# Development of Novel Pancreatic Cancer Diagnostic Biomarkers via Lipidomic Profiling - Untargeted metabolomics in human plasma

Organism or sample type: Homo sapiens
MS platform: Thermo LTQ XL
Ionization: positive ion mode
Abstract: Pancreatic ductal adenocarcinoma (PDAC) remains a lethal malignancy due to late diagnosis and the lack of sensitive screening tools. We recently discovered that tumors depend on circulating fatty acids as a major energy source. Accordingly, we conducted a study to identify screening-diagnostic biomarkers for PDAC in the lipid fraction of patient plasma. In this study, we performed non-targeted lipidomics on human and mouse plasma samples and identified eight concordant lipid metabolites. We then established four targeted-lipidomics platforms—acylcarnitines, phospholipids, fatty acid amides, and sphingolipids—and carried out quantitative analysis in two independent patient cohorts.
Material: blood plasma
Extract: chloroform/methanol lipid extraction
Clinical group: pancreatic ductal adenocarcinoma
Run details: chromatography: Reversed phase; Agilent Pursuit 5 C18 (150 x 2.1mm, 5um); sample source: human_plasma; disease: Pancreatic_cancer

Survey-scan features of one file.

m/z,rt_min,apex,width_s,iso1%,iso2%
312.325,5.04,7.7e5,5,-,-
360.322,5.13,3.5e6,5,-,-
457.340,5.14,1.4e6,5,-,-
675.674,5.14,1.1e6,2,-,-
338.341,5.15,3.3e7,6,25,-
323.233,5.15,1.4e6,4,-,-
98.984,5.15,8.6e5,2,-,-
435.358,5.16,1.8e7,5,26,-
122.125,5.19,8.9e5,50,-,-
340.356,5.21,4.4e6,4,-,-
407.384,5.24,1.4e6,10,-,-
391.283,5.24,8.7e5,34,-,-
366.322,5.25,8.2e5,3,-,-
284.294,5.27,3.5e7,6,20,2
445.366,5.27,5.9e5,3,-,-
298.309,5.32,1.0e6,5,-,-
340.320,5.35,5.5e5,4,-,-
325.309,5.39,3.5e5,3,-,-
199.168,5.41,6.3e5,58,-,-
287.220,5.41,5.6e5,15,-,-
135.101,5.41,5.3e5,16,-,-
304.248,5.42,3.6e5,4,-,-
260.193,5.48,4.6e5,14,-,-
281.171,5.50,5.4e5,18,-,-
308.294,5.52,1.5e6,3,-,-
302.143,5.52,4.7e5,11,-,-
400.341,5.55,7.7e5,18,-,-
431.350,5.57,3.4e6,4,30,-
429.371,5.58,3.3e6,5,31,-
340.356,5.65,1.6e6,4,-,-
242.283,5.65,5.1e6,15,17,-
366.371,5.65,9.8e5,3,-,-
281.171,5.65,5.6e5,11,-,-
135.101,5.72,4.1e5,4,-,-
675.542,5.73,8.3e5,4,-,-
442.352,5.82,1.6e6,5,-,-
701.557,5.83,1.1e6,6,-,-
258.278,5.91,2.3e7,28,18,-
302.143,5.91,4.3e5,2,-,-
426.356,5.92,1.3e6,16,-,-
536.429,5.92,8.2e5,26,-,-
287.221,5.92,3.8e5,4,-,-
429.371,5.95,7.2e5,5,-,-
301.140,6.05,3.2e6,55,17,-
281.171,6.05,6.2e5,18,-,-
209.051,6.05,4.9e5,20,-,-
368.351,6.05,4.8e5,6,-,-
287.221,6.05,4.5e5,12,-,-
135.101,6.06,4.7e5,15,-,-
780.552,6.13,4.5e5,4,-,-
260.192,6.19,3.2e5,4,-,-
302.143,6.19,2.9e5,2,-,-
680.477,6.22,3.8e5,3,-,-
663.451,6.24,1.3e6,6,47,-
703.572,6.28,3.1e6,6,41,8
806.566,6.38,4.5e5,6,53,-
301.140,6.42,3.2e5,7,-,-
209.051,6.42,1.8e5,5,-,-
379.353,6.46,2.3e6,8,23,-
782.567,6.46,7.8e5,6,-,-
783.570,6.49,3.7e5,6,-,-
758.566,6.58,1.1e6,9,44,-
258.278,6.73,3.8e6,9,17,-
494.564,6.73,5.7e5,16,-,-
281.171,6.73,4.1e5,9,-,-
209.051,6.73,3.8e5,10,-,-
429.371,6.76,2.2e6,8,30,-
452.481,6.82,5.6e5,8,-,-
199.168,6.82,3.6e5,13,-,-
784.582,6.86,1.5e6,5,49,-
369.350,6.89,3.2e6,3,25,-
742.572,6.91,1.0e6,5,43,-
61.064,6.93,3.5e6,13,-,-
768.588,6.93,1.3e6,4,45,-
391.283,6.96,7.0e5,7,-,-
199.168,6.96,4.3e5,7,-,-
325.309,6.96,3.5e5,3,-,-
279.158,6.97,8.2e6,6,17,-
301.140,6.97,2.5e6,6,16,-
259.189,6.97,2.2e6,8,16,-
205.085,6.97,1.5e6,6,-,-
149.023,6.97,1.2e6,6,-,-
281.171,6.97,4.2e5,5,-,-
494.564,6.99,3.0e5,2,-,-
731.604,7.02,3.9e5,5,-,-
760.583,7.12,7.9e5,8,47,-
810.598,7.24,4.7e5,7,-,-
259.281,7.30,2.5e5,7,-,-
260.193,7.31,2.2e5,6,-,-
786.599,7.37,7.3e5,9,48,-
195.035,7.44,2.2e5,18,-,-
272.294,7.51,8.3e5,26,-,-
135.101,7.52,3.6e5,25,-,-
157.083,7.54,3.8e5,6,-,-
480.512,7.66,3.4e6,10,34,-
279.158,7.76,1.0e7,36,16,-
287.221,7.76,4.6e5,47,-,-
259.189,7.77,2.9e6,94,16,-
205.085,7.77,2.1e6,36,-,-
199.168,7.77,5.1e5,51,-,-
391.283,7.78,7.4e5,35,-,-
149.023,7.79,1.9e6,35,-,-
304.247,7.79,4.0e5,8,-,-
759.635,7.95,3.3e5,4,-,-
304.247,7.96,2.8e5,2,-,-
494.527,7.97,3.6e5,4,-,-
811.666,8.12,3.7e5,6,-,-
270.315,8.37,5.0e6,16,19,-
122.125,8.45,4.5e5,4,-,-
564.460,8.54,8.4e5,36,-,-
286.309,8.58,2.3e7,39,20,-
508.543,8.68,3.4e6,10,36,-
157.083,8.89,5.0e5,17,-,-
301.140,8.91,5.8e6,51,18,-
309.203,8.91,4.6e5,10,-,-
83.046,8.96,5.6e5,6,-,-
463.446,9.06,5.9e6,8,27,-
813.682,9.06,5.0e5,8,-,-
122.125,9.07,4.3e5,27,-,-
199.168,9.24,3.9e5,13,-,-
83.046,9.65,6.5e5,13,-,-
199.168,9.76,4.0e5,13,-,-
83.046,9.91,5.1e5,6,-,-
536.575,10.02,1.6e6,11,37,-
149.023,10.17,1.9e6,495,-,-
199.169,10.21,3.9e5,9,-,-
258.278,10.24,3.4e6,107,17,-
83.046,10.38,5.5e5,14,-,-
122.125,10.49,4.3e5,6,-,-
199.168,10.66,3.8e5,9,-,-
259.281,10.80,5.6e5,9,-,-
83.046,10.90,5.1e5,19,-,-
287.301,11.06,7.5e5,6,-,-
413.265,11.11,3.8e5,5,-,-
287.313,11.18,7.9e5,8,-,-
83.046,11.22,5.2e5,19,-,-
122.125,11.22,4.9e5,95,-,-
83.046,11.60,4.3e5,11,-,-
287.313,11.70,8.3e5,9,-,-
83.046,11.71,4.2e5,8,-,-
287.302,11.82,8.8e5,20,-,-
199.169,11.84,4.3e5,94,-,-
83.046,11.88,5.1e5,3,-,-
287.313,11.98,8.8e5,15,-,-
185.092,12.15,3.2e5,5,-,-
287.313,12.30,6.5e5,24,-,-
83.046,12.30,4.6e5,23,-,-
185.092,12.30,3.5e5,12,-,-
367.335,12.64,1.5e6,16,-,-
369.350,12.64,6.1e5,26,-,-
199.168,12.65,3.4e5,7,-,-
368.338,12.67,4.3e5,10,-,-
122.125,12.69,4.3e5,52,-,-
260.192,13.01,3.4e5,8,-,-
304.247,13.03,3.6e5,22,-,-
135.101,13.05,3.4e5,16,-,-
260.192,13.12,3.3e5,3,-,-
135.101,13.14,3.4e5,5,-,-
304.247,13.32,3.3e5,7,-,-
260.192,13.32,3.1e5,5,-,-
135.101,13.39,3.5e5,3,-,-
533.524,13.54,1.4e6,17,29,-
199.169,13.54,4.4e5,273,-,-
304.247,13.58,4.0e5,12,-,-
122.125,13.59,4.1e5,8,-,-
122.125,13.90,4.2e5,12,-,-
122.125,14.19,4.5e5,27,-,-
309.203,14.51,8.0e5,164,-,-
413.265,14.70,4.9e5,125,-,-
304.247,14.70,3.9e5,68,-,-
304.247,14.89,3.7e5,3,-,-
391.283,14.93,7.5e5,280,-,-
122.125,15.05,4.2e5,71,-,-
135.101,15.21,3.1e5,3,-,-
369.350,15.40,7.1e5,38,-,-
135.101,15.61,2.8e5,4,-,-
209.051,16.08,9.6e5,496,-,-
122.125,16.08,4.1e5,5,-,-
413.265,16.14,5.3e5,88,-,-
287.221,16.14,4.2e5,257,-,-
304.247,16.22,3.8e5,19,-,-
304.247,16.46,3.8e5,23,-,-
185.092,16.65,5.3e5,278,-,-
135.101,17.13,3.3e5,3,-,-
301.140,17.24,1.2e7,109,16,-
281.171,17.24,2.1e6,502,-,-
195.035,17.24,6.4e5,21,-,-
316.308,17.40,5.7e5,8,-,-
466.533,17.40,7.0e5,8,-,-
135.101,17.47,5.6e5,20,-,-
83.046,17.54,4.1e6,10,-,-
158.963,17.54,2.5e6,8,-,-
118.122,17.54,6.6e5,7,-,-
226.951,17.55,3.2e6,8,-,-
90.976,17.55,2.4e6,9,-,-
157.083,17.55,1.3e6,23,-,-
189.096,17.66,3.3e7,8,10,15
205.074,17.66,2.9e7,10,8,-
145.017,17.66,2.4e7,10,-,-
129.039,17.66,8.1e6,8,-,-
